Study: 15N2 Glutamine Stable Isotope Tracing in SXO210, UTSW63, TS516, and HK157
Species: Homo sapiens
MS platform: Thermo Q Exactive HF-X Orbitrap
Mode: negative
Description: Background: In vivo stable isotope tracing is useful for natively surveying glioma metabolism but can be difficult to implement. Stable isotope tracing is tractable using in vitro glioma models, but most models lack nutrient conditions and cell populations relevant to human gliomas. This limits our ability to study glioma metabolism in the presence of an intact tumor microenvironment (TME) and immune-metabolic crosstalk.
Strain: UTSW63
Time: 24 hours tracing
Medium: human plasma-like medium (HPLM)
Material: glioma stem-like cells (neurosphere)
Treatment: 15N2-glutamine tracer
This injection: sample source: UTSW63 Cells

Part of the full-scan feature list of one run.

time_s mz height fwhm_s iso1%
837 172.958 2.1e6 12 -
838 194.906 2.1e6 7 -
839 221.024 1.6e6 19 -
844 194.906 2.4e6 6 -
844 172.958 2.2e6 7 -
844 221.024 1.6e6 7 -
845 94.980 1.4e6 14 -
848 179.014 2.7e6 7 -
850 119.035 3.1e6 8 -
850 194.906 2.1e6 13 -
850 191.019 1.1e6 7 -
852 155.002 2.2e6 5 -
856 141.017 3.2e6 29 -
856 101.061 1.7e6 8 -
856 221.024 1.7e6 12 -
856 137.003 1.6e6 48 3
856 73.029 1.6e6 21 -
856 328.925 1.1e6 164 -
858 172.958 2.0e6 12 -
858 191.019 1.2e6 7 -
858 165.019 1.0e6 5 -
863 119.035 2.9e6 14 -
865 194.906 2.1e6 6 -
865 165.019 1.0e6 7 -
866 168.989 2.5e6 9 -
869 172.958 1.9e6 9 -
869 101.061 1.9e6 6 -
869 73.029 1.6e6 5 -
869 191.019 1.3e6 11 -
869 406.902 1.2e6 140 -
870 179.014 2.8e6 22 -
870 155.001 2.2e6 19 -
870 194.906 2.2e6 5 -
870 212.021 1.6e6 19 -
870 221.024 1.6e6 11 6
870 165.019 9.8e5 5 -
883 169.992 1.1e6 9 -
883 163.061 9.2e5 9 -
888 169.992 1.1e6 13 -
900 234.981 1.2e6 9 5
903 168.989 5.0e7 14 -
903 239.059 4.3e6 25 5
903 223.028 4.0e6 16 4
903 385.974 3.0e6 42 -
910 168.989 3.2e7 6 4
914 94.981 1.8e6 7 -
915 169.992 1.1e6 5 -
917 94.980 2.3e6 5 -
927 101.061 1.7e6 5 -
928 155.001 1.0e6 7 -
929 168.989 5.0e7 17 3
929 384.971 4.0e7 42 -
929 163.061 2.0e6 23 7
929 221.024 1.6e6 6 -
929 234.981 1.4e6 22 -
929 179.014 1.0e6 6 -
932 106.041 1.2e6 9 5
933 83.025 1.9e6 8 2
934 94.980 6.2e6 12 -
934 101.061 2.7e6 9 -
934 221.024 1.8e6 5 -
934 179.014 1.5e6 5 -
934 106.041 1.1e6 5 6
934 76.970 9.3e5 9 -
